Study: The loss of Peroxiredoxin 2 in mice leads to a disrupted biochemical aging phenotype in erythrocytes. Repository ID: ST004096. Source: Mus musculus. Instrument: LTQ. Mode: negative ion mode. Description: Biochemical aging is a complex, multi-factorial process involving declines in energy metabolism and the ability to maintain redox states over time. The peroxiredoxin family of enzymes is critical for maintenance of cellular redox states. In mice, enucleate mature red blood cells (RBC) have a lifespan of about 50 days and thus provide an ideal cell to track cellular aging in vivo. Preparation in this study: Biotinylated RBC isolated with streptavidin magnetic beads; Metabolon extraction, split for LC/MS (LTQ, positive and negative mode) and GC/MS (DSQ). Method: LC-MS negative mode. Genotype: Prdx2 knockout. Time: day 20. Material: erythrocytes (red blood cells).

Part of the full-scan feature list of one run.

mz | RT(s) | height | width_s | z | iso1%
392.6 | 293 | 2.0e3 | 7 | - | -
340.5 | 293 | 2.0e3 | 5 | - | -
335.5 | 293 | 1.8e3 | 3 | - | -
332.4 | 293 | 1.6e3 | 4 | - | -
515.4 | 293 | 1.3e3 | 4 | - | -
415.0 | 293 | 1.3e3 | 6 | - | -
350.2 | 293 | 1.2e3 | 4 | - | -
510.4 | 293 | 9.8e2 | 2 | - | -
440.5 | 293 | 4.7e3 | 33 | - | -
516.3 | 293 | 3.9e3 | 2 | 1 | 41
331.3 | 293 | 3.0e3 | 3 | - | -
329.3 | 293 | 2.8e3 | 3 | - | -
326.6 | 293 | 2.3e3 | 4 | - | -
160.3 | 293 | 2.2e3 | 3 | - | -
561.1 | 293 | 1.0e3 | 2 | - | -
478.4 | 293 | 9.9e2 | 2 | - | -
308.5 | 294 | 1.6e3 | 5 | - | -
559.3 | 294 | 1.4e3 | 3 | - | -
501.5 | 294 | 1.1e3 | 5 | - | -
485.7 | 294 | 1.1e3 | 7 | - | -
433.4 | 294 | 1.1e3 | 4 | - | -
427.7 | 294 | 1.0e3 | 9 | - | -
542.2 | 294 | 2.7e3 | 5 | 1 | 29
359.9 | 294 | 1.8e3 | 2 | - | -
635.9 | 294 | 1.1e3 | 3 | - | -
181.1 | 295 | 3.6e3 | 5 | - | -
168.1 | 295 | 2.7e3 | 8 | - | -
412.7 | 295 | 1.4e3 | 3 | - | -
367.4 | 295 | 1.2e3 | 7 | - | -
347.5 | 295 | 1.2e3 | 3 | - | -
666.3 | 295 | 1.2e3 | 2 | - | -
373.4 | 295 | 1.1e3 | 4 | - | -
325.2 | 295 | 5.1e3 | 2 | - | -
414.5 | 295 | 2.2e3 | 4 | - | -
400.4 | 295 | 1.7e3 | 2 | - | -
408.6 | 295 | 1.7e3 | 6 | - | -
451.4 | 295 | 1.6e3 | 6 | - | -
522.6 | 295 | 1.5e3 | 5 | - | -
858.3 | 295 | 1.5e3 | 2 | - | -
574.1 | 295 | 1.1e3 | 6 | - | -
553.7 | 295 | 1.1e3 | 2 | - | -
557.5 | 295 | 1.0e3 | 5 | - | -
312.5 | 296 | 8.1e3 | 4 | - | -
205.1 | 296 | 4.8e3 | 2 | - | -
180.1 | 296 | 4.5e3 | 10 | - | -
352.3 | 296 | 4.3e3 | 2 | - | -
404.7 | 296 | 3.7e3 | 3 | - | -
174.4 | 296 | 3.4e3 | 3 | - | -
351.1 | 296 | 3.2e3 | 5 | - | -
226.3 | 296 | 2.9e3 | 1 | - | -
396.4 | 296 | 2.4e3 | 2 | - | -
475.8 | 296 | 2.3e3 | 3 | - | -
218.3 | 296 | 2.3e3 | 6 | - | -
222.2 | 296 | 2.1e3 | 7 | - | -
544.0 | 296 | 2.1e3 | 3 | - | -
614.0 | 296 | 2.1e3 | 4 | - | -
202.1 | 296 | 1.9e3 | 4 | - | -
793.4 | 296 | 1.8e3 | 2 | - | -
469.9 | 296 | 1.7e3 | 4 | - | -
465.3 | 296 | 1.7e3 | 3 | - | -
431.5 | 296 | 1.5e3 | 6 | - | -
795.0 | 296 | 1.3e3 | 2 | - | -
609.5 | 296 | 1.2e3 | 2 | - | -
499.3 | 296 | 1.2e3 | 3 | - | -
463.3 | 296 | 1.2e3 | 4 | - | -
447.0 | 296 | 1.0e3 | 5 | - | -
425.1 | 296 | 8.2e3 | 3 | 1 | 17
588.6 | 296 | 4.0e3 | 4 | - | -
337.9 | 296 | 3.6e3 | 2 | 1 | 35
140.3 | 296 | 3.2e3 | 2 | - | -
519.0 | 296 | 3.1e3 | 3 | - | -
379.2 | 296 | 2.9e3 | 3 | - | -
496.4 | 296 | 2.2e3 | 2 | - | -
306.2 | 296 | 2.2e3 | 3 | - | -
287.3 | 296 | 2.1e3 | 2 | - | -
272.4 | 296 | 2.0e3 | 3 | - | -
525.1 | 296 | 2.0e3 | 4 | - | -
421.1 | 296 | 1.9e3 | 5 | - | -
389.7 | 296 | 1.8e3 | 3 | - | -
423.2 | 296 | 1.8e3 | 2 | - | -
534.4 | 296 | 1.7e3 | 3 | - | -
523.2 | 296 | 1.5e3 | 3 | - | -
632.2 | 296 | 1.4e3 | 3 | - | -
491.3 | 296 | 1.4e3 | 5 | - | -
473.0 | 296 | 1.3e3 | 3 | - | -
504.4 | 296 | 1.3e3 | 3 | - | -
681.2 | 296 | 1.1e3 | 4 | - | -
444.1 | 296 | 1.0e3 | 3 | - | -
251.9 | 296 | 1.1e4 | 3 | - | -
114.2 | 296 | 6.4e3 | 2 | - | -
303.0 | 296 | 3.6e3 | 2 | - | -
210.1 | 296 | 3.3e3 | 2 | - | -
348.3 | 296 | 3.3e3 | 3 | 1 | 37
232.1 | 296 | 3.2e3 | 5 | - | -
860.3 | 296 | 3.2e3 | 3 | - | -
489.5 | 296 | 2.9e3 | 3 | - | -
747.3 | 296 | 2.8e3 | 2 | - | -
630.1 | 296 | 2.7e3 | 2 | - | -
429.1 | 296 | 2.3e3 | 3 | - | -
847.4 | 296 | 2.3e3 | 4 | - | -
288.3 | 296 | 2.2e3 | 2 | - | -
369.2 | 296 | 2.1e3 | 2 | - | -
488.1 | 296 | 2.1e3 | 3 | - | -
344.0 | 296 | 1.7e3 | 2 | - | -
597.2 | 296 | 1.7e3 | 3 | - | -
555.4 | 296 | 1.6e3 | 3 | - | -
712.0 | 296 | 1.6e3 | 5 | - | -
234.2 | 296 | 1.6e3 | 8 | - | -
584.7 | 296 | 1.6e3 | 3 | - | -
435.4 | 296 | 1.5e3 | 2 | - | -
573.5 | 296 | 1.3e3 | 4 | - | -
576.2 | 296 | 1.2e3 | 5 | - | -
540.0 | 296 | 1.1e3 | 3 | - | -
376.1 | 297 | 7.0e3 | 3 | - | -
266.4 | 297 | 6.4e3 | 2 | - | -
480.2 | 297 | 3.0e3 | 1 | - | -
323.1 | 297 | 2.9e3 | 4 | - | -
524.2 | 297 | 2.4e3 | 4 | - | -
762.7 | 297 | 2.3e3 | 2 | - | -
468.5 | 297 | 2.1e3 | 4 | - | -
156.2 | 297 | 1.8e3 | 14 | - | -
570.4 | 297 | 1.6e3 | 3 | - | -
375.1 | 297 | 1.4e3 | 5 | - | -
646.8 | 297 | 1.1e3 | 5 | - | -
640.6 | 297 | 1.1e3 | 5 | - | -
399.5 | 297 | 1.0e3 | 3 | - | -
513.8 | 297 | 1.9e3 | 2 | - | -
393.2 | 297 | 1.7e3 | 6 | - | -
383.5 | 297 | 1.6e3 | 4 | - | -
563.1 | 297 | 1.6e3 | 3 | - | -
563.9 | 297 | 1.5e3 | 3 | - | -
492.1 | 297 | 1.5e3 | 7 | - | -
415.3 | 297 | 1.4e3 | 2 | - | -
509.3 | 297 | 1.3e3 | 4 | - | -
385.8 | 297 | 1.3e3 | 2 | - | -
870.7 | 297 | 1.1e3 | 3 | - | -
242.6 | 298 | 5.9e3 | 5 | - | -
285.3 | 298 | 4.8e3 | 2 | - | -
233.1 | 298 | 2.7e3 | 3 | - | -
370.0 | 298 | 2.7e3 | 4 | - | -
405.4 | 298 | 1.6e3 | 2 | - | -
724.2 | 298 | 1.3e3 | 3 | - | -
507.0 | 298 | 1.3e3 | 3 | - | -
244.0 | 298 | 1.3e3 | 3 | - | -
335.3 | 298 | 1.2e3 | 3 | - | -
434.4 | 298 | 1.2e3 | 8 | - | -
289.0 | 298 | 1.1e3 | 6 | - | -
704.8 | 298 | 1.1e3 | 3 | - | -
311.2 | 298 | 1.1e4 | 2 | - | -
360.2 | 298 | 3.9e3 | 2 | - | -
217.1 | 298 | 2.2e3 | 11 | - | -
359.1 | 298 | 2.1e3 | 3 | - | -
361.3 | 298 | 1.6e3 | 1 | - | -
462.1 | 298 | 1.2e3 | 3 | - | -
439.4 | 298 | 9.7e2 | 4 | - | -
919.1 | 299 | 2.0e3 | 2 | - | -
394.1 | 299 | 1.8e3 | 7 | - | -
693.9 | 299 | 1.5e3 | 3 | - | -
488.7 | 299 | 1.4e3 | 4 | - | -
450.9 | 299 | 9.9e2 | 2 | - | -
374.7 | 299 | 9.9e2 | 2 | - | -
418.7 | 299 | 2.4e3 | 3 | - | -
556.1 | 299 | 2.4e3 | 3 | - | -
396.3 | 299 | 2.2e3 | 3 | - | -
407.8 | 299 | 1.6e3 | 5 | - | -
536.2 | 299 | 1.4e3 | 5 | - | -
437.8 | 299 | 1.3e3 | 4 | - | -
516.5 | 299 | 1.2e3 | 3 | - | -
668.2 | 299 | 1.2e3 | 8 | - | -
608.2 | 299 | 1.1e3 | 2 | - | -
701.1 | 299 | 1.0e3 | 3 | - | -
302.7 | 299 | 1.0e3 | 3 | - | -
457.2 | 299 | 2.2e3 | 4 | - | -
386.7 | 299 | 2.2e3 | 3 | - | -
666.2 | 299 | 1.9e3 | 3 | - | -
411.5 | 299 | 1.7e3 | 1 | - | -
479.6 | 299 | 1.5e3 | 2 | - | -
606.9 | 299 | 1.4e3 | 5 | - | -
708.0 | 299 | 1.3e3 | 2 | - | -
586.2 | 299 | 1.3e3 | 8 | - | -
574.4 | 299 | 1.2e3 | 4 | - | -
578.4 | 299 | 1.1e3 | 3 | - | -
546.7 | 299 | 1.1e3 | 4 | - | -
633.1 | 299 | 1.1e3 | 2 | - | -
290.1 | 299 | 1.0e3 | 2 | - | -
368.5 | 299 | 9.9e2 | 3 | - | -
250.3 | 300 | 9.4e3 | 3 | - | -
417.9 | 300 | 2.0e3 | 4 | - | -
350.8 | 300 | 1.4e3 | 4 | - | -
441.4 | 300 | 1.2e3 | 3 | - | -
342.5 | 300 | 1.1e3 | 5 | - | -
458.5 | 300 | 1.1e3 | 3 | - | -
680.1 | 300 | 9.9e2 | 4 | - | -
301.2 | 300 | 2.2e3 | 3 | - | -
526.1 | 300 | 2.0e3 | 4 | - | -
385.3 | 300 | 2.0e3 | 3 | - | -
461.0 | 300 | 1.5e3 | 4 | - | -
929.7 | 300 | 1.5e3 | 2 | - | -
287.9 | 300 | 1.3e3 | 4 | - | -
646.1 | 301 | 8.3e3 | 2 | 1 | 29
